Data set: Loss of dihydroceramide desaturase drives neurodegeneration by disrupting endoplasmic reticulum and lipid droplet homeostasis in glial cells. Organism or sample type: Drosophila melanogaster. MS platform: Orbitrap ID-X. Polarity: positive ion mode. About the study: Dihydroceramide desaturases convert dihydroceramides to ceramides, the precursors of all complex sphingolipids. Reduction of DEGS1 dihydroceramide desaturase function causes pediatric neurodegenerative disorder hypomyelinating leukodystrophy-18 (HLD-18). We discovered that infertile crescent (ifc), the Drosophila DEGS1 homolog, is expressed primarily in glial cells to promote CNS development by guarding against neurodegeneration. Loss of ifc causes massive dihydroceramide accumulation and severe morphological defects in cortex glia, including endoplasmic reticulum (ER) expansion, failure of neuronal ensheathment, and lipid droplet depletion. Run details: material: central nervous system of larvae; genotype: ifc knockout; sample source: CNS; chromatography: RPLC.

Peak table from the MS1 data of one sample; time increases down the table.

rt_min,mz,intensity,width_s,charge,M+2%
13.95,1029.444,1.1e5,6,1,14
13.95,1073.408,4.7e4,6,1,-
13.95,720.496,4.3e4,5,-,-
13.95,910.637,4.3e4,6,1,-
13.96,853.481,2.1e5,6,1,12
13.96,752.546,1.5e5,5,1,11
13.96,1007.463,1.4e5,6,1,14
13.96,726.521,1.1e5,5,1,-
13.96,781.581,1.1e5,5,-,-
13.96,679.457,7.1e4,5,-,-
13.96,1051.426,6.9e4,6,1,-
13.96,847.466,5.9e4,6,1,21
13.96,1205.408,4.5e4,6,-,-
13.96,896.622,4.4e4,6,1,-
13.96,938.458,4.0e4,6,1,-
13.98,780.577,1.9e5,5,-,-
13.99,737.510,1.1e5,6,1,13
13.99,723.494,8.2e4,5,-,-
14.01,636.460,2.2e5,7,1,9
14.04,892.541,4.4e4,29,-,-
14.04,788.544,4.3e4,4,-,-
14.05,612.483,1.6e5,6,1,-
14.07,448.291,8.3e4,88,-,-
14.07,748.541,6.6e4,113,1,-
14.09,790.597,1.0e5,5,-,-
14.09,749.511,1.0e5,4,2,-
14.09,1483.052,7.8e4,3,-,-
14.09,804.489,6.8e4,4,-,-
14.09,840.502,5.4e4,5,2,-
14.09,947.458,5.2e4,3,2,-
14.09,859.475,4.9e4,5,1,-
14.09,440.358,4.6e4,36,-,-
14.09,1464.081,4.4e4,3,-,-
14.09,1024.619,4.0e4,3,-,-
14.09,952.578,4.0e4,7,-,-
14.09,403.233,3.9e4,12,-,-
14.09,856.651,4.8e4,5,-,-
14.10,734.550,1.8e5,6,-,-
14.10,831.658,1.7e5,6,1,18
14.10,851.492,1.4e5,3,2,-
14.10,741.528,1.4e5,4,2,-
14.10,1126.428,1.1e5,6,1,-
14.10,1104.447,1.0e5,5,1,-
14.10,944.450,1.0e5,7,-,-
14.10,966.432,9.7e4,6,1,-
14.10,810.478,9.6e4,7,-,-
14.10,1117.284,9.0e4,4,2,-
14.10,862.483,8.2e4,5,2,-
14.10,882.477,6.3e4,5,1,-
14.10,836.610,5.4e4,4,-,-
14.10,1142.395,5.3e4,3,-,-
14.10,888.494,5.2e4,3,-,-
14.10,512.416,5.1e4,79,-,-
14.10,1057.424,4.9e4,5,1,-
14.10,1170.392,4.8e4,3,-,-
14.10,438.379,4.7e4,87,-,-
14.10,1224.744,4.3e4,2,-,-
14.11,789.594,2.9e5,6,-,-
14.11,753.021,2.8e5,5,1,-
14.11,817.643,2.2e5,7,1,-
14.11,768.494,2.2e5,5,1,-
14.11,731.576,2.0e5,4,-,-
14.11,972.447,1.7e5,6,1,13
14.11,906.501,1.7e5,5,1,9
14.11,1482.046,7.0e4,3,-,-
14.11,848.986,5.7e4,3,2,-
14.11,742.533,5.2e4,5,-,-
14.11,958.452,4.4e4,5,2,-
14.11,384.746,4.4e4,6,-,-
14.11,950.967,4.2e4,4,-,-
14.11,905.477,4.2e4,3,-,-
14.11,760.463,4.0e4,7,-,-
14.11,814.490,1.2e5,8,1,-
14.11,1106.293,5.8e4,5,2,-
14.12,820.507,1.9e5,8,1,-
14.12,1148.411,7.5e4,9,-,-
14.12,755.529,6.5e4,6,-,-
14.12,1107.296,6.5e4,5,-,-
14.14,860.573,7.4e4,4,1,-
14.14,731.590,6.9e4,6,-,-
14.14,776.581,6.5e4,5,-,-
14.14,945.453,6.3e4,5,-,-
14.14,526.431,6.1e4,61,1,-
14.14,848.484,5.5e4,5,-,-
14.14,839.504,4.9e4,5,-,-
14.14,1464.025,4.9e4,4,1,-
14.14,837.995,4.6e4,6,-,-
14.14,641.385,4.4e4,6,-,-
14.14,1302.391,4.4e4,4,-,-
14.14,859.977,4.3e4,5,-,-
14.14,954.738,4.2e4,1,-,-
14.14,515.366,4.2e4,5,-,-
14.14,819.649,4.2e4,6,-,-
14.16,652.515,6.0e4,4,1,-
14.16,881.504,5.7e4,4,-,-
14.16,831.480,5.3e4,8,-,-
14.16,1209.441,4.8e4,3,-,-
14.16,555.445,2.3e5,5,1,-
14.16,661.482,2.2e5,5,1,-
14.16,647.466,1.7e5,5,1,-
14.16,756.478,1.5e5,8,1,-
14.16,676.518,1.5e5,5,1,-
14.16,882.597,1.3e5,5,1,-
14.16,736.503,1.3e5,7,-,-
14.16,484.384,6.3e4,92,1,-
14.16,1056.464,5.8e4,11,1,-
14.16,688.491,4.9e4,4,-,-
14.16,279.093,4.9e4,285,-,-
14.16,1181.274,4.5e4,3,-,-
14.16,1332.960,4.4e4,2,1,-
14.16,228.196,4.4e4,24,-,-
14.16,778.460,4.2e4,9,1,-
14.16,874.485,4.2e4,6,-,-
14.16,923.641,4.2e4,12,-,-
14.16,932.442,3.9e4,5,1,-
14.17,837.539,1.5e5,12,-,-
14.17,376.313,8.2e4,7,2,-
14.17,936.654,7.3e4,5,1,-
14.17,570.458,3.9e4,67,-,-
14.18,779.554,5.9e4,7,1,-
14.18,1034.482,8.7e4,10,1,-
14.18,692.540,6.2e4,5,-,-
14.18,768.554,5.0e4,7,-,-
14.20,730.488,4.2e4,3,-,-
14.21,855.569,1.4e5,5,-,-
14.21,274.274,7.0e4,32,-,-
14.21,760.488,5.8e4,5,-,-
14.21,632.492,5.3e4,5,1,-
14.21,1071.426,5.2e4,4,1,-
14.21,964.474,4.8e4,12,-,-
14.21,1099.424,4.4e4,4,-,-
14.21,634.453,4.1e4,2,-,-
14.21,787.596,4.0e4,8,-,-
14.21,298.347,4.0e4,9,-,-
14.25,521.456,1.4e5,6,1,-
14.25,860.421,9.1e4,6,1,-
14.25,882.403,7.5e4,5,-,-
14.25,1392.006,7.0e4,4,1,33
14.25,763.596,5.6e4,6,1,-
14.25,612.163,4.1e4,6,1,39
14.26,685.461,1.5e5,6,1,-
14.26,706.439,1.3e5,6,-,-
14.26,817.259,7.4e4,5,1,54
14.26,749.580,4.6e4,7,1,-
14.27,838.439,6.2e4,7,1,-
14.27,707.533,5.9e4,6,-,-
14.27,636.450,5.5e4,6,-,-
14.30,1055.460,1.3e5,5,-,-
14.30,431.384,7.9e4,40,-,-
14.30,922.638,7.1e4,5,-,-
14.30,1297.987,7.0e4,5,1,41
14.30,528.411,6.7e4,31,-,-
14.30,1077.442,6.5e4,11,-,-
14.30,878.575,6.5e4,4,-,-
14.30,1497.000,5.5e4,3,1,41
14.30,1011.497,5.2e4,3,-,-
14.30,1393.807,5.1e4,4,1,31
14.30,707.443,5.0e4,5,1,-
14.30,879.497,2.3e5,12,1,-
14.30,1033.478,1.5e5,5,-,-
14.30,873.482,9.0e4,13,-,-
14.30,1049.445,4.3e4,5,1,-
14.30,700.427,4.1e4,13,-,-
14.30,744.453,4.0e4,22,-,-
14.30,1231.424,4.0e4,6,-,-
14.34,1254.838,4.5e4,5,1,-
14.35,659.500,5.0e4,7,-,-
14.36,679.476,1.9e5,7,-,-
14.36,877.422,4.8e4,7,1,-
14.37,530.348,1.1e5,35,-,-
14.37,1270.017,4.5e4,4,1,31
14.38,958.458,1.7e5,7,1,22
14.38,936.476,1.3e5,6,1,13
14.38,833.458,1.1e5,7,1,14
14.38,692.523,1.1e5,7,1,-
14.38,812.625,9.8e4,5,1,14
14.38,1395.016,9.6e4,5,1,38
14.38,847.617,7.4e4,7,1,21
14.38,855.440,7.2e4,7,-,-
14.38,680.480,7.1e4,6,-,-
14.38,744.554,6.6e4,6,1,-
14.38,722.617,4.3e4,7,-,-
14.38,1416.998,4.1e4,5,1,40
14.39,804.476,2.8e5,7,1,12
14.39,980.440,1.2e5,7,-,-
14.39,798.461,1.0e5,6,1,13
14.39,811.476,6.2e4,7,1,-
14.39,826.458,5.1e4,6,-,-
14.39,736.633,4.6e4,6,1,-
14.39,700.491,4.3e4,6,1,-
14.39,502.316,4.2e4,21,-,-
14.39,461.273,4.2e4,10,-,-
14.40,861.632,6.2e4,8,1,-
14.41,981.443,6.9e4,7,1,-
14.41,1002.422,6.2e4,7,-,-
14.41,889.453,4.9e4,7,1,-
14.41,996.406,4.8e4,6,-,-
14.41,807.576,4.6e4,7,-,-
14.41,820.443,4.6e4,6,-,-
14.41,710.491,4.0e4,15,-,-
14.43,742.583,6.1e4,5,1,-
14.43,721.501,5.7e4,5,-,-
14.43,766.558,5.5e4,5,1,-
14.45,549.488,1.5e5,5,1,-
14.45,863.513,1.3e5,5,1,-
14.45,932.517,7.1e4,3,-,-
14.45,743.483,6.6e4,5,1,-
14.46,954.499,2.2e5,6,1,13
14.46,738.528,2.2e5,7,1,13
14.46,976.481,1.0e5,6,1,20
14.46,846.523,7.6e4,6,1,-
14.46,757.597,6.3e4,7,-,-
14.46,415.212,6.1e4,25,-,-
14.46,840.506,5.8e4,5,1,-
14.46,998.463,5.2e4,7,1,-
14.46,722.505,4.6e4,7,-,-
14.47,794.509,7.3e4,7,1,-
14.47,857.674,5.9e4,7,-,-
14.47,844.662,4.9e4,7,-,-
14.48,757.589,4.0e4,8,-,-
14.50,1444.037,1.8e5,4,1,38
14.50,843.658,9.1e4,7,-,-
14.50,1103.457,4.6e4,6,-,-
14.50,858.677,4.6e4,4,-,-
14.50,848.515,4.5e4,11,-,-
14.50,614.484,4.2e4,29,-,-
14.50,775.596,2.3e5,5,-,-
14.50,864.455,1.8e5,6,1,15
14.50,905.512,1.5e5,7,1,23
14.50,369.306,1.2e5,7,2,-
14.50,512.504,7.5e4,21,-,-
14.50,899.497,6.8e4,6,1,-
14.50,1081.475,5.8e4,7,1,-
14.50,726.446,5.5e4,7,-,-
14.50,836.594,5.2e4,19,-,-
14.50,948.653,4.5e4,5,1,-
14.51,1062.400,6.0e4,6,1,-
14.51,902.404,4.8e4,7,1,-
14.52,1375.974,2.9e5,5,1,44
14.52,789.611,2.3e5,5,1,8
14.52,886.437,2.3e5,9,1,-
14.52,908.418,1.5e5,9,-,-
14.52,460.269,1.3e5,34,-,-
14.52,1059.494,1.1e5,5,-,-
14.52,760.565,9.9e4,7,-,-
14.52,1397.955,8.5e4,5,-,-
14.52,772.443,8.0e4,5,-,-
14.52,962.669,7.2e4,5,1,-
14.52,1186.780,6.8e4,6,-,-
14.52,1447.995,6.1e4,3,1,49
14.52,1399.961,4.8e4,4,-,-
14.52,1158.750,4.1e4,7,-,-
14.52,1466.019,4.0e4,5,1,-
14.53,794.425,5.4e4,7,1,-
14.54,1290.947,6.3e4,5,1,-
14.54,430.653,4.8e4,5,-,-
14.54,776.599,8.7e4,6,-,-
14.54,646.479,5.0e4,6,-,-
14.55,930.401,8.1e4,9,1,-
14.55,909.422,6.2e4,9,1,-
14.56,645.476,1.1e5,7,2,-
14.56,1289.944,7.1e4,5,-,-
14.56,1398.959,6.1e4,6,-,-
14.56,789.433,4.8e4,5,-,-
14.56,924.385,4.7e4,7,-,-
14.56,1187.784,4.3e4,6,-,-
14.56,756.513,4.3e4,3,-,-
14.56,1060.497,4.0e4,6,-,-
14.56,817.432,7.3e4,9,1,-
14.56,470.420,6.1e4,4,1,-
14.56,952.382,4.4e4,8,-,-
14.58,608.489,5.3e4,5,1,-
14.58,505.448,4.4e4,4,-,-
14.60,546.491,2.5e5,4,1,5
14.60,576.450,2.2e5,2,-,-
14.60,560.507,1.8e5,3,1,-
14.60,504.445,1.4e5,4,-,-
14.61,220.935,1.9e5,29,-,-
14.61,440.863,7.4e4,5,-,-
14.61,1254.838,5.7e4,4,1,51
14.61,327.895,3.9e4,7,-,-
14.61,471.340,3.9e4,2,-,-
14.62,374.917,8.8e4,5,-,-
14.63,793.574,4.0e4,3,-,-
14.63,642.495,4.0e4,2,-,-
14.64,765.547,2.4e5,4,-,-
14.64,1228.813,1.3e5,2,-,-
14.64,371.316,9.2e4,1,-,-
14.64,745.319,8.7e4,8,-,-
14.64,617.466,5.1e4,3,-,-
14.65,1226.807,2.5e5,5,-,-
14.65,618.479,1.8e5,7,-,-
14.65,720.544,1.4e5,7,-,-
14.65,632.497,1.3e5,3,-,-
14.65,514.400,9.2e4,6,-,-
14.65,747.517,6.6e4,4,-,-
14.65,639.370,6.6e4,3,-,-
14.66,1218.891,2.4e5,4,1,-
14.66,576.507,1.5e5,3,-,-
14.66,591.456,7.0e4,3,-,-
14.66,905.317,6.6e4,2,-,-
14.66,576.500,1.4e5,8,-,-
14.66,563.453,7.2e4,2,-,-
14.66,571.371,5.2e4,3,-,-
14.67,683.348,1.0e5,7,-,-
14.67,641.492,9.9e4,6,-,-
14.68,621.377,2.1e5,7,-,-
14.68,591.468,1.5e5,9,-,-
14.68,616.363,9.2e4,3,-,-
14.68,602.482,7.6e4,5,-,-
14.68,363.220,7.2e4,7,-,-
14.68,265.452,5.7e4,5,-,-
14.68,1227.810,2.0e5,6,-,-
14.68,571.361,1.5e5,7,-,-
14.69,577.441,2.9e5,7,-,-
14.69,513.397,2.8e5,6,-,-
14.69,1105.845,2.8e5,5,-,-
14.69,768.598,2.3e5,5,1,-
14.69,645.523,1.8e5,5,-,-
14.69,1338.910,1.5e5,2,1,-
14.69,574.450,1.3e5,4,-,-
14.69,773.318,1.3e5,8,-,-
14.69,660.559,7.7e4,2,-,-
14.70,615.360,2.5e5,6,-,-
14.70,562.450,2.2e5,5,-,-
14.70,729.354,2.0e5,8,-,-
14.70,273.188,1.6e5,3,-,-
14.70,611.348,1.1e5,7,-,-
14.72,556.389,2.6e5,2,-,-
14.72,905.318,1.5e5,3,-,-
14.72,332.331,1.5e5,2,-,-
14.72,607.496,1.4e5,7,-,-
14.72,927.299,1.2e5,3,-,-
14.72,779.539,1.2e5,4,-,-
14.72,873.632,1.1e5,4,-,-
14.72,730.357,7.3e4,7,-,-
14.72,954.499,7.1e4,2,-,-
14.72,638.367,2.0e5,8,-,-
14.72,577.496,1.0e5,3,-,-
14.72,962.492,8.4e4,4,-,-
14.73,831.586,2.1e5,6,-,-
14.73,556.399,8.8e4,3,-,-
14.73,1088.793,4.5e4,2,-,-
14.74,641.492,9.9e4,4,-,-
14.75,830.492,2.2e5,4,1,-
14.75,832.589,1.6e5,5,-,-
14.75,767.301,7.4e4,3,-,-
14.75,572.364,6.1e4,2,-,-
14.75,774.321,5.6e4,3,-,-
14.75,876.532,5.6e4,4,-,-
14.75,985.478,5.2e4,1,-,-
14.75,368.425,5.0e4,2,-,-
14.75,1154.749,1.8e5,4,1,34
14.76,726.530,2.0e5,5,1,-
14.76,698.499,1.4e5,5,-,-
14.76,747.517,6.7e4,4,-,-
14.77,698.556,1.0e5,6,1,-
14.77,484.473,4.7e4,5,-,-
14.78,1099.784,2.8e5,4,-,-
14.78,531.432,2.7e5,2,-,-
14.78,906.606,1.7e5,4,-,-
14.78,1095.832,9.3e4,3,1,-
14.78,304.300,8.5e4,35,-,-
14.78,769.499,8.3e4,6,-,-
14.78,255.945,8.2e4,31,-,-
14.78,1077.802,8.0e4,3,1,-
14.78,699.502,7.4e4,5,-,-
14.78,352.935,7.4e4,34,-,-
14.78,1122.860,7.2e4,3,-,-
14.78,594.845,7.2e4,5,-,-
14.78,980.593,5.8e4,3,-,-
14.78,537.379,5.4e4,3,-,-
14.78,963.495,4.8e4,1,-,-
14.79,650.475,1.1e5,4,1,-
14.79,732.545,7.7e4,7,-,-
14.79,397.347,7.5e4,5,-,-
14.79,578.445,4.8e4,5,-,-
14.79,768.577,9.2e4,4,1,-
14.79,744.453,5.1e4,31,-,-
14.79,676.491,5.1e4,5,-,-
14.79,722.505,4.0e4,3,-,-
14.80,861.548,2.9e5,3,1,13
14.80,512.504,2.0e5,4,1,-
14.80,1100.788,1.7e5,4,1,-
14.80,697.542,1.4e5,4,-,-
14.80,1226.807,1.1e5,5,-,-
14.80,590.445,1.1e5,4,-,-
14.80,1094.828,9.8e4,4,-,-
14.80,719.614,5.6e4,3,-,-
14.80,203.081,5.2e4,3,-,-
14.80,412.864,5.2e4,3,-,-
14.80,690.543,4.8e4,7,-,-
14.80,716.437,4.6e4,5,-,-
14.80,398.350,4.3e4,3,-,-
14.80,654.362,4.2e4,3,-,-
14.80,620.492,2.8e5,5,1,-
14.80,1110.824,2.0e5,3,1,28
14.80,883.531,1.6e5,4,1,-
14.80,1115.779,1.2e5,4,1,26
14.80,907.610,7.7e4,4,-,-
